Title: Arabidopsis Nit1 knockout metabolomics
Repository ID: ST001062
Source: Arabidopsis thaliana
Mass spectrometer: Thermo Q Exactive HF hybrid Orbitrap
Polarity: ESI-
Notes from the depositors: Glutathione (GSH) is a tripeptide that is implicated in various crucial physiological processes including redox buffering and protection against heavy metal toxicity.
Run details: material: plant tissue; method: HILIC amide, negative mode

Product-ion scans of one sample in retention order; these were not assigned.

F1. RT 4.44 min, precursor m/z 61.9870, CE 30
61.9871 999

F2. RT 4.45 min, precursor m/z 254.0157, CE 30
61.9871 999

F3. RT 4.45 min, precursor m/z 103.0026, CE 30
59.0126 999
103.0027 55

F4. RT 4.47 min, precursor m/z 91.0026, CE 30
58.2667 951
66.3514 999

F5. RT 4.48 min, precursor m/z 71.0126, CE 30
53.0021 97
68.9971 39
71.0126 999

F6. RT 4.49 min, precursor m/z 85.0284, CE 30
55.0176 999
57.0333 595
69.7276 135
85.0281 296

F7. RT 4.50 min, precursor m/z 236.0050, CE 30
61.9871 999
142.9977 99

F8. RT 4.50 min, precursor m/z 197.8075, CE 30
160.8414 266
162.8384 746
197.8076 999

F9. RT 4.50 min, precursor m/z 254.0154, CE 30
61.9871 999

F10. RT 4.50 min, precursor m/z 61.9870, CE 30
61.9870 999

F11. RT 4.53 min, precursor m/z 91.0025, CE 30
51.5638 999
84.1310 981

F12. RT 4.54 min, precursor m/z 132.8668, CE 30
71.0126 5
72.9919 36
75.0077 38
115.0024 15
132.8669 999

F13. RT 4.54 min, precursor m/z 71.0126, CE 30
53.0020 115
68.9970 37
71.0126 999

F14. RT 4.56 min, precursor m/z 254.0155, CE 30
61.9871 999

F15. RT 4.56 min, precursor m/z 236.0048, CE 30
61.9871 999
142.9976 97

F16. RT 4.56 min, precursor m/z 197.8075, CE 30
160.8413 320
162.8384 918
197.8075 999

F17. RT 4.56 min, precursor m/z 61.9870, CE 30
61.9870 999

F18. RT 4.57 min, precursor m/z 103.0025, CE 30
59.0125 999
103.0024 60

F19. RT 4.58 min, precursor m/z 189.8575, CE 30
61.9871 143
101.9509 27
143.8642 999
161.8749 484
189.8576 156

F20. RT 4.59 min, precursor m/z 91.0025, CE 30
51.2904 999
68.3527 998
82.1852 895
85.0871 920
87.6331 920

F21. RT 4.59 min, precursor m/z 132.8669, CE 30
71.0126 9
72.9918 28
75.0074 23
115.0022 5
132.8668 999

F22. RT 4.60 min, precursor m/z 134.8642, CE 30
134.8400 8
134.8644 999
134.8947 20
135.0501 7

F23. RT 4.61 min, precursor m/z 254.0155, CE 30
61.9871 999

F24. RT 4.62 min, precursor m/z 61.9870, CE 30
61.9871 999

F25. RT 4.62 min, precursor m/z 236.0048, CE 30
61.9871 999
142.9977 105

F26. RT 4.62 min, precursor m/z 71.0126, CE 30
53.0020 108
68.9969 30
71.0126 999

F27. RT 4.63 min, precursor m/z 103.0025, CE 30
59.0125 999
103.0026 60

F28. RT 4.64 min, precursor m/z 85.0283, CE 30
55.0176 999
57.0332 550
76.0678 68
85.0281 398

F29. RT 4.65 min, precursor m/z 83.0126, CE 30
55.0176 746
71.0125 40
83.0126 999

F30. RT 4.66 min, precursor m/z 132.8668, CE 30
71.0126 15
72.9919 19
75.0073 14
115.0028 26
132.8669 999

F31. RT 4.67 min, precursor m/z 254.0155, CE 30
61.9871 999

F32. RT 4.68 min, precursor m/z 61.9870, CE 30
61.9871 999

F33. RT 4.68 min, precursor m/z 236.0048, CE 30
61.9871 999
142.9977 113

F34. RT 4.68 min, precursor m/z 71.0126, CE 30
53.0020 113
68.9969 40
71.0126 999

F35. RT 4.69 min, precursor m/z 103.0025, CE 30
59.0126 999
103.0024 65

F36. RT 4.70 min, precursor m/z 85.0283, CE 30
55.0177 999
57.0333 502
58.1518 74
66.8056 81
83.1593 67
85.0283 342

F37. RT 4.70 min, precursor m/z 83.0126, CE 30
55.0176 741
71.0125 50
77.0703 23
83.0127 999

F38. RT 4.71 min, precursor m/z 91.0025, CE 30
57.0011 743
61.7104 938
84.2380 834
85.5738 999

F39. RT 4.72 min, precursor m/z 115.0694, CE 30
59.0125 32
71.0126 12
87.0076 60
97.0126 6
115.0694 999

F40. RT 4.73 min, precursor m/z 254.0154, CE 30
61.9871 999

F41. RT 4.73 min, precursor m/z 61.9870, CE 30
61.9871 999

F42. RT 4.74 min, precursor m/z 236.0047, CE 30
61.9871 999
142.9977 98

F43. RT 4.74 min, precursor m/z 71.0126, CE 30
53.0020 113
68.9970 34
71.0126 999

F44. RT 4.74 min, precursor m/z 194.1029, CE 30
58.4387 706
78.3424 793
150.0549 999

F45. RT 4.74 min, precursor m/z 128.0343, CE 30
82.0284 17
128.0343 999

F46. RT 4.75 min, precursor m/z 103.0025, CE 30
59.0125 999
103.0026 49

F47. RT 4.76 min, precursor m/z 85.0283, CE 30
55.0177 999
57.0333 591
70.9302 72
85.0282 461

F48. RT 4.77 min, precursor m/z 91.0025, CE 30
51.4490 924
51.6221 801
60.9362 999

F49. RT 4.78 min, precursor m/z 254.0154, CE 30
61.9871 999
214.5449 23

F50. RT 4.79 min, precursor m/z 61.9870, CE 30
61.9870 999

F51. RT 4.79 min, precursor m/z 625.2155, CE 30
52.9008 22
74.9897 171
79.9561 66
95.9511 285
96.9589 825
476.0306 27
476.1095 999

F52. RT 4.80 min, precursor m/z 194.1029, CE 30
55.1379 757
75.2109 999
77.5136 798
88.4984 871
174.0750 886

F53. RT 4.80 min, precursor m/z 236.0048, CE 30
61.9871 999
142.9977 116

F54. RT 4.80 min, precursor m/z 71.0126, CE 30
53.0020 110
68.9970 45
71.0126 999

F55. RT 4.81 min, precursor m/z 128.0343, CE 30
82.0285 16
128.0343 999

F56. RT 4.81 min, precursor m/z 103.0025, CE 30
59.0126 999
103.0024 34

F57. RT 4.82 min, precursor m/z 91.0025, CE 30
55.5454 999

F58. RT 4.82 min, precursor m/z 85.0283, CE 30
55.0176 999
57.0334 571
68.9263 106
71.9010 116
85.0284 513

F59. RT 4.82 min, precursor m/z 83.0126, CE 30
55.0176 704
56.0147 55
61.0415 69
71.0127 65
83.0127 999

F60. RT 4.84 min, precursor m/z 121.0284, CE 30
60.2063 36
64.5482 38
121.0284 999

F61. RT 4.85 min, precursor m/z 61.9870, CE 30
61.9870 999

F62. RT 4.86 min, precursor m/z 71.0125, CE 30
53.0020 123
68.9969 30
71.0126 999

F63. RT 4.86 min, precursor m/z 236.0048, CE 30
61.9871 999
142.9974 84

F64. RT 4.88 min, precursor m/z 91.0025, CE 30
57.4262 942
58.0550 999

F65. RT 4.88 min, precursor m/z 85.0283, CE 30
55.0176 999
57.0332 610
70.7855 111
85.0281 200

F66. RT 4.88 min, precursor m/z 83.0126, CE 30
55.0176 708
62.9486 50
71.0131 57
83.0126 999

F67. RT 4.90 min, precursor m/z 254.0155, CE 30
61.9871 999

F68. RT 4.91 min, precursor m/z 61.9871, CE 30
61.9870 999

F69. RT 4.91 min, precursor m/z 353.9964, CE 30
57.9744 467
161.9682 999

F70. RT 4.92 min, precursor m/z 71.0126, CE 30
53.0020 108
68.9969 37
71.0126 999

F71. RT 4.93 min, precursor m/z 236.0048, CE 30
61.9871 999
121.0284 20
142.9978 124

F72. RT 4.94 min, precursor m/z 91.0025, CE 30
70.4049 999
85.2973 869

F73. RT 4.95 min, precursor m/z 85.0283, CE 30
55.0177 999
57.0334 253
66.7426 156
69.8196 149
85.0285 303

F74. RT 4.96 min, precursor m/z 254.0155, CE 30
61.9871 999

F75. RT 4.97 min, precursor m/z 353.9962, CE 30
57.9744 547
117.9780 21
161.9681 999

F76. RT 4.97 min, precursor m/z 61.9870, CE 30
61.9870 999

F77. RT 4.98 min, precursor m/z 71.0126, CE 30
53.0020 117
68.9969 46
71.0126 999

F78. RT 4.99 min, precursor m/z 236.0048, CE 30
61.9871 999
142.9979 107

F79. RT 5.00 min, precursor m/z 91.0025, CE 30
59.4741 891
61.0176 725
76.9848 999

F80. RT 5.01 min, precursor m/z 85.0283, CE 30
55.0176 999
57.0333 469
72.8397 258
85.0287 257

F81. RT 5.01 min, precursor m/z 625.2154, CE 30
52.9004 36
74.9898 144
79.9560 63
95.9511 201
96.9589 612
476.1096 999

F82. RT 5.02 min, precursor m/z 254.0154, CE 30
61.9871 999

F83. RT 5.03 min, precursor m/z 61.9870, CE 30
61.9870 999

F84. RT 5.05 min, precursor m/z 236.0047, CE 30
61.9871 999
142.9977 108

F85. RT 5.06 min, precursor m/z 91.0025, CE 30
78.6043 999

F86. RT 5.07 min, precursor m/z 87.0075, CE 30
52.1635 46
54.4915 47
59.0124 61
72.9919 71
87.0076 999

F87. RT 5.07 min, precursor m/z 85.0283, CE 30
52.0811 239
55.0176 999
57.0332 522
85.0286 524

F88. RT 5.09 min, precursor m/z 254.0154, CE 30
61.9871 999

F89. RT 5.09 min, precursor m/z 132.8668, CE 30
71.0126 6
75.0074 6
115.0026 8
132.8669 999

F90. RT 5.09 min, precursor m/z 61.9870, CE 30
61.9871 999

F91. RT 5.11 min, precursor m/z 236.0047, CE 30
61.9871 999
142.9977 98
